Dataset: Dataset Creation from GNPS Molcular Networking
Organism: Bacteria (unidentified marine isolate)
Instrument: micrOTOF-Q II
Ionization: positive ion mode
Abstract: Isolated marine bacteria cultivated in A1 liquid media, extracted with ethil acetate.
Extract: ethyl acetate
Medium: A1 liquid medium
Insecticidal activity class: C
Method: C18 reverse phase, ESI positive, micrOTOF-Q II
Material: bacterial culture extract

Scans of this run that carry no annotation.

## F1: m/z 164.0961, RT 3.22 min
* 94.0344	292
* 95.0443	193
* 96.0559	268
* 105.0659	999
* 107.0323	379
* 108.0418	386
* 119.0331	345
* 120.0415	611
* 121.0461	871
* 164.0941	488

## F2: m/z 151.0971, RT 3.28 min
* 95.0625	368
* 109.0434	410
* 110.0540	400
* 129.1406	515
* 134.0576	999

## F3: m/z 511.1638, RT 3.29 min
* 123.0746	115
* 136.0613	162
* 264.0872	47
* 267.0766	999
* 268.0947	292
* 271.1297	39
* 282.1248	41

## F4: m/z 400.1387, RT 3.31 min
* 111.0021	124
* 136.0661	216
* 266.0934	140
* 268.1061	999
* 269.0939	129
* 292.0490	143
* 339.0949	207
* 380.1403	152
* 398.3342	152
* 400.1415	596

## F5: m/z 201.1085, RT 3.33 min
* 100.0708	77
* 103.0523	206
* 111.0363	87
* 115.0579	126
* 116.0490	85
* 117.0544	131
* 118.0592	75
* 130.0639	999
* 131.0625	134
* 158.0786	87

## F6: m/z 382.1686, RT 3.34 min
* 95.0417	93
* 115.0790	82
* 125.0750	87
* 136.0645	111
* 248.1113	212
* 250.1226	149
* 251.1357	123
* 305.0833	110
* 380.1519	628
* 382.1740	999

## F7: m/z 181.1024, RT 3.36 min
* 91.0496	584
* 106.0757	924
* 109.0655	861
* 110.0679	999
* 111.0962	478
* 120.0349	436
* 121.0631	489
* 122.0563	478
* 123.0507	670
* 141.0463	553

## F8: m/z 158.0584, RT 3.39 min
* 72.0053	93
* 88.9631	78
* 102.0491	558
* 103.0514	299
* 115.0588	333
* 117.0602	181
* 120.9418	59
* 129.0357	108
* 130.0654	999

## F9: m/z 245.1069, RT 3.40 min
* 98.0535	122
* 125.0691	999
* 126.0716	106
* 153.1004	82
* 181.1001	176
* 182.0981	34

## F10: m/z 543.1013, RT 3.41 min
* 267.0756	330
* 283.0624	162
* 296.1003	999
* 297.1102	325
* 298.1129	230
* 299.0598	399
* 300.0784	184
* 301.1304	154
* 340.0468	201
* 543.1029	450

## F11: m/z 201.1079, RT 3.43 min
* 103.0517	264
* 104.0494	45
* 107.0567	83
* 115.0538	148
* 117.0498	48
* 129.0562	63
* 130.0631	999
* 131.0673	60
* 143.0658	78
* 159.0889	78

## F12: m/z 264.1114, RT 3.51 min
* 94.0360	279
* 104.0448	312
* 107.0542	649
* 109.0591	318
* 120.0414	610
* 121.0508	999
* 122.0853	370
* 125.0792	324
* 134.0655	383
* 164.1056	324

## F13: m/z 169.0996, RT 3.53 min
* 97.9681	288
* 98.0571	999
* 99.0168	356
* 108.0506	423
* 109.0627	296
* 121.0611	279
* 123.0587	271
* 125.1006	626
* 150.0814	356
* 151.0703	313

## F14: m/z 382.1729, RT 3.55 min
* 98.0388	27
* 106.0603	28
* 136.0625	46
* 248.1115	27
* 250.1228	161
* 264.9583	25
* 277.1319	25
* 350.1315	38
* 380.1534	42
* 382.1686	999

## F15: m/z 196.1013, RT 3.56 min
* 91.0543	189
* 94.0213	152
* 98.0502	257
* 108.0624	152
* 109.0649	460
* 111.0456	121
* 119.0429	135
* 122.0518	127
* 136.0741	138
* 137.0577	999

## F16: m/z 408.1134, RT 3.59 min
* 110.0759	141
* 141.0670	144
* 164.0863	276
* 178.0169	144
* 267.0699	186
* 273.0243	225
* 276.0803	999
* 277.1066	149
* 357.0794	163
* 378.1587	175

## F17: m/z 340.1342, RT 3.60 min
* 113.0331	343
* 125.0688	388
* 136.0584	522
* 232.0809	440
* 255.0037	470
* 260.0179	447
* 268.0972	537
* 296.0266	365
* 299.0211	999
* 317.0188	500

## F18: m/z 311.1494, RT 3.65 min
* 107.0567	986
* 109.0638	537
* 123.0855	577
* 136.0693	422
* 265.1533	664
* 267.1554	382
* 269.0144	523
* 287.0282	724
* 293.1548	999
* 295.0871	463

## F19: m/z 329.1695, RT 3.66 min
* 98.9779	86
* 109.0728	242
* 114.0800	53
* 142.9763	54
* 155.0802	82
* 265.0657	61
* 311.1574	81
* 313.1169	137
* 327.1479	106
* 329.1691	999

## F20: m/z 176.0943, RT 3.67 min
* 91.0488	367
* 93.0521	376
* 98.0559	348
* 104.0483	999
* 107.0747	477
* 109.0577	385
* 114.0901	385
* 117.0643	477
* 118.0597	980
* 136.0484	486

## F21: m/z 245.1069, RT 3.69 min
* 98.0582	128
* 125.0690	999
* 126.0711	99
* 127.0478	64
* 153.0966	39
* 181.0986	373
* 182.0996	60

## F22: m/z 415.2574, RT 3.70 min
* 104.0493	107
* 111.0613	135
* 126.0887	181
* 154.0923	107
* 286.1386	162
* 299.0154	109
* 311.0330	90
* 317.0189	236
* 352.1932	103
* 415.2512	999

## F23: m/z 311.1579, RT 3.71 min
* 107.0444	93
* 136.0563	105
* 145.0766	76
* 247.1029	69
* 265.1520	171
* 267.1621	129
* 269.0216	162
* 293.1651	186
* 309.1429	96
* 311.1554	999

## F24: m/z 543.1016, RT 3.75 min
* 297.1360	245
* 298.1189	206
* 299.1136	123
* 300.1092	104
* 301.1574	155
* 302.1197	97
* 317.0285	313
* 318.0217	67
* 479.1038	191
* 543.1011	999

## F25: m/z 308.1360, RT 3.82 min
* 95.0855	46
* 107.0566	38
* 134.0564	95
* 136.0550	74
* 164.0925	46
* 259.1858	36
* 269.0207	88
* 287.0246	37
* 306.1010	107
* 308.1372	999

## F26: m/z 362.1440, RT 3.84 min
* 93.0634	86
* 100.0342	103
* 107.0530	158
* 124.0914	108
* 130.0649	91
* 282.9724	85
* 294.0203	126
* 333.0551	81
* 360.2063	89
* 362.1492	999

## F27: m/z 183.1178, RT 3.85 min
* 91.0477	412
* 95.0441	566
* 95.0786	515
* 96.0398	309
* 100.0641	999
* 101.0694	515
* 111.9766	443
* 125.0675	443
* 141.0436	391
* 173.0636	258

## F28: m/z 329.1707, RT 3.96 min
* 109.0751	130
* 123.0901	43
* 137.1103	23
* 265.1447	24
* 283.1526	33
* 297.0869	27
* 311.1568	41
* 313.1243	62
* 327.1557	130
* 329.1684	999

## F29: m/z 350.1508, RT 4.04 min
* 100.0705	999
* 114.0817	398
* 117.0479	370
* 123.0651	472
* 268.9980	601
* 287.9732	416
* 314.1003	573
* 330.0988	435
* 332.1493	629
* 348.0949	740

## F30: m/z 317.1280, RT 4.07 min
* 115.0637	106
* 117.0559	106
* 118.0569	151
* 123.0817	97
* 130.0616	999
* 131.0629	236
* 158.0656	151
* 160.0730	121
* 315.1559	254
* 317.1288	385

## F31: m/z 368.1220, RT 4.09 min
* 95.0401	638
* 101.0573	578
* 106.0698	758
* 107.0544	698
* 119.0392	674
* 124.0418	758
* 133.0540	590
* 136.0632	999
* 274.1224	602
* 366.1482	890

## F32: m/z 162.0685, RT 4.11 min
* 58.9729	49
* 93.0436	150
* 103.0348	96
* 105.0657	221
* 120.0543	999
* 121.0539	39
* 122.0966	51
* 133.0807	42
* 145.0486	37

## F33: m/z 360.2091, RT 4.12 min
* 100.0758	87
* 110.0571	183
* 111.0403	101
* 125.0627	142
* 126.1388	92
* 254.0852	89
* 343.1646	96
* 344.1719	149
* 358.1208	135
* 360.2077	999

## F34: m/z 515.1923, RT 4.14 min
* 123.0769	92
* 136.0657	118
* 267.0950	83
* 267.1957	67
* 268.1082	66
* 269.0915	999
* 270.0945	144
* 271.0978	145
* 281.0784	69
* 283.0747	52

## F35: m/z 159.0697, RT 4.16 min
* 98.0522	149
* 99.0081	86
* 102.0415	265
* 103.0501	852
* 104.0526	119
* 116.0829	101
* 120.0531	255
* 128.0498	117
* 129.0613	108
* 130.0636	999

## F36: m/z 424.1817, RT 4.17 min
* 114.0841	64
* 119.0377	79
* 120.0491	77
* 292.1395	999
* 293.1482	192
* 296.0931	64
* 337.0835	49
* 405.2370	48
* 407.1905	51
* 424.1816	805

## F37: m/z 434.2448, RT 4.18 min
* 98.0935	38
* 110.0616	119
* 118.0920	42
* 120.0510	74
* 126.0846	39
* 154.0922	52
* 263.1575	449
* 264.1628	55
* 302.1266	39
* 434.2426	999

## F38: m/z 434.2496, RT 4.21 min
* 108.0393	36
* 110.0591	99
* 111.0534	43
* 126.0891	47
* 154.0861	55
* 263.1582	445
* 264.1489	88
* 266.1129	39
* 415.1190	34
* 434.2495	999

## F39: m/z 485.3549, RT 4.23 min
* 91.0465	92
* 107.0829	97
* 108.0374	142
* 126.0555	109
* 281.0732	96
* 290.0806	90
* 318.1215	188
* 386.0275	90
* 483.2044	120
* 485.3619	999

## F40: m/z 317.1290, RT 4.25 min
* 115.0544	150
* 117.0546	207
* 118.0624	87
* 130.0636	999
* 131.0658	185
* 132.0787	115
* 158.0569	244
* 159.0606	130
* 160.0729	198
* 317.1287	288

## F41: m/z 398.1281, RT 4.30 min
* 105.0686	109
* 108.0422	183
* 130.0587	102
* 264.1368	297
* 266.0881	999
* 267.0798	239
* 268.0907	165
* 382.1354	130
* 396.1859	358
* 396.3303	149

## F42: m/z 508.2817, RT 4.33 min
* 113.0356	108
* 154.1129	112
* 156.0706	99
* 272.1430	124
* 277.1071	131
* 285.0329	103
* 285.1235	112
* 337.1905	145
* 378.1384	148
* 508.2767	999

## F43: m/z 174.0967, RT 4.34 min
* 94.9992	76
* 98.0915	56
* 99.0100	68
* 102.0453	106
* 103.0492	721
* 128.0623	78
* 129.0542	113
* 130.0626	999
* 131.0694	111
* 158.0566	117

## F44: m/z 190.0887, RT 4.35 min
* 91.0498	785
* 104.0459	999
* 105.0575	559
* 106.0309	297
* 115.0496	868
* 116.0597	291
* 117.0511	630
* 129.0471	922
* 130.0542	285
* 144.0234	303

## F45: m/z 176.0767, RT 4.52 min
* 64.0930	146
* 100.0728	61
* 102.0439	157
* 103.0552	567
* 104.0514	87
* 105.0576	131
* 106.0782	70
* 120.0838	55
* 130.0631	999
* 131.1091	65

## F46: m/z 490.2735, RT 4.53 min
* 88.0238	82
* 110.0544	108
* 125.0660	79
* 154.0931	72
* 266.0962	70
* 277.1216	185
* 340.1426	79
* 475.1683	104
* 488.1961	113
* 490.2737	999

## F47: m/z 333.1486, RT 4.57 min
* 124.0800	69
* 130.0611	60
* 155.0673	65
* 199.1494	58
* 281.1467	107
* 301.1149	999
* 302.1173	306
* 303.1157	69
* 315.1400	79
* 331.1784	458

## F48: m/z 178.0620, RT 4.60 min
* 96.0416	254
* 103.0497	999
* 104.0428	708
* 105.0471	343
* 108.0527	206
* 115.0496	247
* 118.0587	214
* 130.0638	870
* 136.0532	586
* 160.0470	439

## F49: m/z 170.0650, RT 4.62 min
* 85.0708	451
* 98.0133	288
* 100.0099	211
* 108.0517	999
* 116.0552	423
* 122.0843	432
* 126.0398	423
* 139.0455	413

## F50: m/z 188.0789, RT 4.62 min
* 97.0058	999
* 99.0206	732
* 100.0680	233
* 106.0622	503
* 107.0696	556
* 138.0366	413
* 139.0418	518
* 140.0567	240
* 152.0535	237
* 170.0618	362

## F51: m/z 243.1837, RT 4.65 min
* 93.0661	73
* 95.0974	72
* 98.0577	65
* 99.0363	78
* 102.0851	999
* 103.0834	72
* 107.0432	67
* 108.0425	105
* 115.0436	66
* 123.1034	189

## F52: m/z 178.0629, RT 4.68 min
* 91.0568	233
* 100.0736	164
* 102.0510	136
* 103.0506	623
* 104.0528	417
* 105.0398	506
* 130.0616	999
* 136.0463	781
* 158.0618	192
* 160.0499	117

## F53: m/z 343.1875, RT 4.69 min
* 97.0679	29
* 109.0751	221
* 110.0628	26
* 155.0749	43
* 311.1519	28
* 324.1860	63
* 325.1538	22
* 341.1228	27
* 341.2654	47
* 343.1850	999

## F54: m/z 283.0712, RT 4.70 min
* 103.0554	91
* 108.0474	157
* 110.0728	178
* 122.0715	420
* 123.0768	999
* 130.0631	950
* 131.0622	171
* 158.0571	305
* 265.0684	180
* 281.1100	106

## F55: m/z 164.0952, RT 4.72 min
* 103.0533	517
* 105.0691	999
* 106.0603	316
* 107.0582	130
* 109.0588	171
* 110.0539	241
* 120.0711	367
* 121.0457	231
* 146.0623	281
* 152.8162	110

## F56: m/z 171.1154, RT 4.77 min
* 91.0457	237
* 98.0130	301
* 98.0923	858
* 108.0777	288
* 113.0190	999
* 115.0459	224
* 124.0702	282
* 130.0629	141
* 151.0853	192
* 168.8119	135

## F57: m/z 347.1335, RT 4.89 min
* 99.0150	38
* 103.0568	30
* 147.0854	104
* 218.2558	26
* 295.1644	31
* 302.1438	26
* 304.1178	41
* 315.1000	32
* 345.1515	83
* 347.1342	999

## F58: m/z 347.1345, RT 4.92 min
* 130.0834	18
* 147.0959	55
* 281.0987	18
* 295.0866	17
* 300.0734	24
* 303.1277	22
* 315.1591	19
* 331.1415	19
* 345.1419	100
* 347.1329	999

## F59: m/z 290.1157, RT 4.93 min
* 89.0511	409
* 96.0311	348
* 96.0726	628
* 97.0511	371
* 98.0618	401
* 108.0674	507
* 128.0550	386
* 130.0592	999
* 272.1219	923
* 288.1067	394

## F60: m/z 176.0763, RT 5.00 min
* 102.0437	298
* 103.0505	695
* 108.0410	54
* 120.0492	73
* 128.0572	70
* 130.0637	999
* 131.0710	201
* 146.0560	60
* 158.0562	110
* 174.0396	78
